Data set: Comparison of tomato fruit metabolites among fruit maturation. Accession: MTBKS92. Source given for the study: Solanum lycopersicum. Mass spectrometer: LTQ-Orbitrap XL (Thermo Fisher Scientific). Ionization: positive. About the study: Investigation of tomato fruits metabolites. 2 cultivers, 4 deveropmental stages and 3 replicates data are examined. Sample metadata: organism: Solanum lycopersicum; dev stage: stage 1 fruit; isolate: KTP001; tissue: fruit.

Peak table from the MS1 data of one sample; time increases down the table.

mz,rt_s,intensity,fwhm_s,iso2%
102.091,1357,1.2e6,17,-
195.088,1379,3.5e5,23,-
652.405,1380,4.3e6,9,8
295.102,1380,1.6e6,9,-
563.294,1380,1.4e6,9,-
1108.554,1380,1.2e6,11,19
490.353,1380,8.4e5,9,4
325.113,1380,6.8e5,9,-
457.155,1380,6.4e5,9,-
577.309,1380,2.6e5,15,-
163.060,1380,2.4e5,11,-
679.297,1385,8.7e5,11,7
314.139,1394,4.2e5,13,-
102.091,1396,1.0e6,15,-
466.265,1396,3.9e5,13,-
578.405,1400,2.3e5,11,-
102.091,1402,1.1e6,23,-
636.411,1417,1.0e6,9,7
555.296,1417,4.4e5,9,-
295.102,1417,3.9e5,9,-
474.358,1417,2.8e5,9,-
102.091,1424,1.1e6,11,-
102.091,1432,1.0e6,8,-
102.091,1445,1.2e6,21,-
195.088,1445,3.3e5,70,-
102.091,1456,1.2e6,30,-
102.091,1490,1.2e6,15,-
634.395,1490,4.1e5,11,7
195.088,1490,3.3e5,15,-
1090.543,1490,2.4e5,11,16
102.091,1494,1.0e6,8,-
636.411,1507,3.4e5,12,-
130.050,1509,2.9e5,428,-
576.389,1512,2.0e6,11,6
1032.537,1512,1.5e6,13,17
525.286,1512,7.5e5,11,-
414.337,1512,3.7e5,9,4
539.301,1512,2.7e5,9,-
195.088,1518,3.4e5,70,-
102.091,1525,1.1e6,5,-
163.060,1528,7.8e5,7,-
569.312,1528,4.6e5,14,-
810.415,1528,4.2e5,22,-
259.081,1528,4.1e5,11,-
399.735,1528,3.6e5,8,-
241.071,1528,3.4e5,10,-
115.039,1528,2.8e5,11,-
546.783,1528,2.7e5,10,-
636.410,1529,1.8e7,10,7
1092.558,1529,1.1e7,8,19
295.102,1529,6.2e6,10,2
555.296,1529,5.8e6,10,-
474.358,1529,3.1e6,10,5
457.155,1529,2.9e6,10,2
325.113,1529,2.8e6,10,2
121.396,1529,7.5e5,8,-
465.756,1529,4.4e5,10,-
121.507,1529,4.0e5,7,-
487.166,1529,3.6e5,11,-
798.464,1529,3.2e5,10,13
930.506,1529,2.9e5,10,15
145.050,1530,4.3e5,16,-
557.774,1530,2.2e5,8,-
541.299,1534,2.6e5,12,-
1064.564,1536,4.1e5,12,17
102.091,1539,1.1e6,14,-
102.091,1549,1.1e6,5,-
102.091,1553,1.1e6,8,-
163.060,1555,1.1e6,5,-
114.951,1555,1.0e6,4,-
115.062,1555,5.6e5,4,-
872.500,1558,5.8e5,10,13
487.166,1558,5.3e5,12,-
619.208,1558,3.5e5,12,-
578.405,1559,3.2e7,12,7
526.293,1559,1.3e7,12,-
295.102,1559,1.2e7,12,2
457.155,1559,6.1e6,12,2
416.352,1559,5.7e6,12,4
325.113,1559,5.7e6,12,2
163.060,1559,1.5e6,7,-
436.754,1559,1.2e6,10,-
259.081,1559,7.2e5,10,-
145.049,1559,6.5e5,6,-
370.733,1559,6.2e5,12,-
740.458,1559,5.8e5,10,14
517.780,1559,5.5e5,12,-
241.071,1559,4.9e5,12,-
451.759,1559,4.6e5,12,-
115.039,1559,4.6e5,12,-
355.727,1559,4.1e5,12,-
127.039,1559,3.7e5,18,-
289.706,1559,3.0e5,12,-
1034.553,1560,2.3e7,12,17
114.951,1560,1.6e6,8,-
540.309,1560,1.4e6,13,-
115.062,1560,8.3e5,8,-
145.050,1560,5.7e5,14,-
528.771,1560,4.0e5,12,-
810.917,1562,3.7e5,21,-
579.389,1566,4.9e5,11,5
1101.087,1566,2.6e5,8,-
1065.548,1567,3.9e6,10,17
1100.585,1567,2.0e6,11,18
102.091,1567,1.2e6,23,-
902.511,1567,2.5e5,12,20
118.395,1567,2.3e5,10,-
741.442,1569,9.8e5,13,10
636.411,1569,2.9e5,10,-
195.088,1582,3.1e5,25,-
171.149,1584,4.3e5,284,-
102.091,1589,1.1e6,20,-
102.091,1619,1.0e6,40,-
102.091,1638,9.4e5,23,-
102.091,1649,1.0e6,6,-
102.091,1655,9.6e5,7,-
102.091,1668,9.7e5,17,-
102.091,1672,9.6e5,8,-
102.091,1683,1.1e6,15,-
102.091,1695,1.0e6,13,-
171.149,1697,3.9e5,112,-
102.091,1703,1.0e6,8,-
102.091,1716,1.0e6,13,-
102.091,1743,1.0e6,25,-
345.264,1750,2.4e5,13,-
102.091,1760,1.2e6,25,-
158.003,1773,2.5e5,63,-
244.191,1777,3.4e5,13,-
226.180,1777,2.6e5,13,-
102.091,1779,1.1e6,15,-
102.091,1798,1.1e6,15,-
102.091,1804,1.0e6,8,-
102.091,1811,1.0e6,11,-
249.206,1813,1.3e6,25,1
102.091,1823,1.1e6,34,-
102.091,1847,1.1e6,15,-
102.091,1860,1.0e6,6,-
102.091,1862,9.4e5,19,-
158.003,1872,2.6e5,170,-
102.091,1885,1.1e6,28,-
195.088,1885,3.0e5,1180,-
130.050,1887,2.8e5,516,-
810.415,1889,3.7e5,38,-
1093.237,1889,3.1e5,8,-
102.091,1894,1.2e6,23,-
171.149,1898,3.9e5,198,-
102.091,1912,9.4e5,13,-
102.091,1917,1.1e6,25,-
102.091,1952,1.1e6,12,-
102.091,1963,1.0e6,15,-
228.196,1978,1.0e6,37,1
102.091,2004,1.1e6,32,-
102.091,2017,1.1e6,10,-
171.149,2019,3.4e5,58,-
102.091,2021,1.0e6,10,-
102.091,2031,1.1e6,10,-
102.091,2035,1.0e6,13,-
219.187,2042,2.7e5,17,-
102.091,2050,9.8e5,6,-
171.149,2054,3.1e5,34,-
102.091,2058,1.0e6,15,-
253.086,2071,3.1e6,19,2
102.091,2078,1.0e6,14,-
102.091,2093,1.0e6,10,-
171.149,2105,3.0e5,33,-
102.091,2106,1.2e6,19,-
102.091,2118,1.1e6,12,-
102.091,2122,1.1e6,14,-
102.091,2128,9.6e5,7,-
432.238,2136,1.7e6,18,3
387.180,2136,1.4e6,16,2
404.207,2136,6.4e5,16,-
102.091,2151,1.1e6,17,-
102.091,2159,1.1e6,15,-
102.091,2188,1.2e6,21,-
102.091,2191,1.1e6,12,-
171.149,2195,3.2e5,104,-
102.091,2228,1.0e6,13,-
158.003,2228,2.7e5,365,-
102.091,2239,1.1e6,10,-
171.149,2239,2.9e5,8,-
102.091,2247,1.1e6,17,-
102.091,2255,1.0e6,8,-
102.091,2280,1.1e6,10,-
102.091,2287,1.1e6,8,-
171.149,2287,3.0e5,378,-
102.091,2293,1.0e6,9,-
102.091,2310,1.1e6,20,-
316.285,2312,1.2e6,15,2
130.050,2319,2.6e5,44,-
102.091,2346,1.0e6,12,-
102.091,2356,1.1e6,13,-
130.050,2392,2.8e5,50,-
318.300,2421,1.4e6,15,1
415.211,2421,2.3e5,16,-
460.269,2422,2.5e5,16,-
102.091,2439,1.1e6,55,-
288.253,2443,7.2e5,19,-
102.091,2473,1.1e6,10,-
102.091,2487,1.1e6,10,-
102.091,2493,1.1e6,29,-
102.091,2529,1.1e6,15,-
158.003,2541,2.5e5,648,-
102.091,2548,1.1e6,23,-
489.285,2562,5.8e5,31,4
102.091,2568,1.1e6,19,-
102.091,2583,9.6e5,15,-
102.091,2591,1.1e6,29,-
102.091,2625,1.2e6,33,-
102.091,2645,1.1e6,13,-
102.091,2658,1.1e6,15,-
102.091,2674,9.4e5,21,-
102.091,2683,1.1e6,17,-
171.149,2685,2.7e5,390,-
102.091,2712,1.2e6,37,-
130.050,2733,3.1e5,357,-
102.091,2747,1.1e6,12,-
102.091,2753,9.8e5,10,-
280.263,2757,2.6e5,23,-
102.091,2780,1.0e6,17,-
433.258,2785,3.7e5,35,-
102.091,2789,1.1e6,23,-
102.091,2808,1.2e6,11,-
102.091,2816,1.0e6,10,-
296.258,2836,3.6e5,21,-
102.091,2837,1.0e6,15,-
102.091,2855,9.5e5,12,-
102.091,2859,1.1e6,27,-
316.285,2872,6.4e5,21,-
296.258,2875,4.5e5,28,-
102.091,2893,1.0e6,6,-
102.091,2910,7.9e5,17,-
102.091,2917,1.1e6,34,-
296.258,2923,2.2e5,19,-
102.091,2933,1.1e6,15,-
102.091,2942,9.3e5,14,-
102.091,2977,1.0e6,29,-
102.091,3002,1.2e6,12,-
102.091,3012,1.1e6,27,-
102.091,3048,1.0e6,23,-
102.091,3056,1.0e6,19,-
102.091,3069,9.3e5,8,-
102.091,3097,1.1e6,6,-
102.091,3104,1.0e6,12,-
102.091,3116,1.0e6,30,-
130.050,3116,3.0e5,211,-
228.232,3127,6.5e5,20,-
102.091,3152,1.0e6,12,-
102.091,3161,8.8e5,8,-
102.091,3167,1.1e6,12,-
688.521,3169,2.3e5,37,9
102.091,3173,9.0e5,10,-
556.442,3177,3.5e5,37,6
600.468,3177,3.4e5,40,-
644.494,3177,3.0e5,37,7
512.416,3179,3.7e5,40,-
468.389,3179,3.3e5,38,-
102.091,3184,1.1e6,19,-
102.091,3200,8.3e5,14,-
102.091,3227,9.9e5,33,-
254.248,3251,9.4e5,20,1
102.091,3253,9.1e5,7,-
102.091,3264,1.0e6,22,-
102.091,3279,1.0e6,33,-
344.316,3291,3.3e5,21,-
102.091,3306,9.9e5,23,-
102.091,3325,1.0e6,19,-
102.091,3350,9.4e5,11,-
746.563,3355,3.6e5,46,10
658.510,3369,8.8e5,45,7
702.536,3369,5.8e5,47,9
614.484,3372,9.9e5,49,6
570.457,3385,1.0e6,49,5
526.431,3388,1.1e6,49,-
482.405,3395,1.1e6,48,3
280.263,3401,6.2e5,20,-
438.379,3402,8.0e5,51,3
421.352,3402,2.2e5,47,-
377.326,3414,4.5e5,50,-
394.353,3414,3.5e5,51,-
333.300,3414,2.2e5,51,-
102.091,3435,8.3e5,12,-
336.326,3439,3.2e5,21,-
102.091,3443,1.1e6,17,-
102.091,3454,8.5e5,14,-
102.091,3462,1.0e6,21,-
102.091,3474,1.1e6,10,-
102.091,3491,8.1e5,14,-
102.091,3497,1.0e6,21,-
102.091,3536,1.1e6,13,-
102.091,3548,8.6e5,17,-
716.552,3555,4.1e5,59,-
760.578,3555,2.4e5,55,-
672.526,3569,5.8e5,61,-
256.263,3573,7.9e5,21,2
496.421,3576,8.4e5,61,-
352.321,3576,5.8e5,26,3
628.499,3578,7.4e5,59,6
102.091,3589,9.4e5,35,-
584.473,3589,8.7e5,53,6
452.394,3589,6.5e5,64,-
540.447,3595,8.4e5,61,4
391.342,3595,3.2e5,67,-
408.368,3631,2.8e5,67,-
102.091,3633,1.0e6,19,-
102.091,3657,8.4e5,12,-
282.279,3672,6.7e6,21,2
265.253,3672,2.8e5,21,-
102.091,3700,8.2e5,13,-
102.091,3715,9.5e5,20,-
230.102,3715,2.5e5,1945,-
102.091,3719,7.6e5,10,-
102.091,3725,8.3e5,15,-
102.091,3736,9.7e5,15,-
282.279,3736,4.5e5,28,2
102.091,3763,9.9e5,21,-
102.091,3779,9.4e5,19,-
102.091,3802,8.7e5,17,-
102.091,3808,9.4e5,21,-
102.091,3823,7.4e5,16,-
102.091,3864,8.8e5,23,-
102.091,3870,8.4e5,8,-
102.091,3909,9.2e5,18,-
102.091,3942,7.7e5,10,-
102.091,3969,9.4e5,31,-
102.091,4000,8.6e5,25,-
284.295,4004,2.7e5,21,-
102.091,4022,8.0e5,10,-
102.091,4029,8.4e5,10,-
102.091,4043,6.3e5,12,-
102.091,4053,9.0e5,14,-
102.091,4058,7.5e5,12,-
102.091,4062,8.1e5,12,-
102.091,4093,8.7e5,31,-
102.091,4148,6.7e5,10,-
102.091,4163,9.4e5,23,-
102.091,4171,7.0e5,17,-
102.091,4190,8.0e5,12,-
102.091,4282,6.2e5,10,-
102.091,4301,7.3e5,35,-
102.091,4317,6.0e5,10,-
102.091,4344,7.4e5,14,-
102.091,4373,6.4e5,14,-
102.091,4383,7.4e5,29,-
391.284,4402,2.8e5,31,-
102.091,4416,6.3e5,14,-
338.342,4444,1.5e6,22,2
102.091,4531,6.8e5,93,-
782.569,4555,8.6e5,73,12
102.091,4565,5.9e5,13,-
102.091,4578,5.8e5,15,-
102.091,4590,5.6e5,21,-
756.554,4600,3.4e5,76,-
102.091,4625,6.1e5,35,-
102.091,4651,5.5e5,27,-
102.091,4670,5.3e5,18,-
102.091,4729,5.5e5,23,-
102.091,4758,4.0e5,14,-
102.091,4768,4.6e5,25,-
102.091,4796,4.3e5,18,-
102.091,4817,3.9e5,20,-
102.091,4825,4.7e5,16,-
102.091,4839,3.9e5,14,-
102.091,4850,4.3e5,8,-
102.091,4864,3.8e5,10,-
102.091,4874,3.2e5,10,-
427.378,4878,4.5e5,20,4
102.091,4890,4.0e5,33,-
102.091,4915,3.2e5,14,-
102.091,4925,2.9e5,12,-
102.091,4957,3.0e5,30,-
102.091,4970,3.2e5,12,-
102.091,4988,3.1e5,35,-
610.184,5276,3.1e5,14,28
680.480,5307,7.6e5,14,10
663.453,5307,6.4e5,14,10
810.415,5396,3.1e5,307,-
570.457,5414,2.6e5,1012,-
658.510,5416,2.4e5,914,-
311.995,5588,2.7e5,3736,-
309.998,5600,8.5e5,4156,-
380.032,5600,7.0e5,4411,-
377.041,5618,3.8e5,4035,-
379.038,5618,3.5e5,4050,-
308.001,5649,9.0e5,4153,-
614.484,5706,2.6e5,1034,-
526.431,5718,2.5e5,1135,-
236.184,5769,1.0e6,320,-
235.180,5839,6.9e6,348,-
102.091,5872,2.7e5,31,-
184.986,5878,1.9e6,6,37
141.959,5878,8.3e5,5,-
167.013,5878,7.9e5,6,-
143.959,5878,5.1e5,6,-
140.996,5878,3.1e5,6,-
140.962,5878,2.5e5,6,-
273.917,5878,2.5e5,5,-
182.985,5879,1.2e6,6,-
112.018,5879,5.3e5,6,-
113.964,5879,4.3e5,6,-
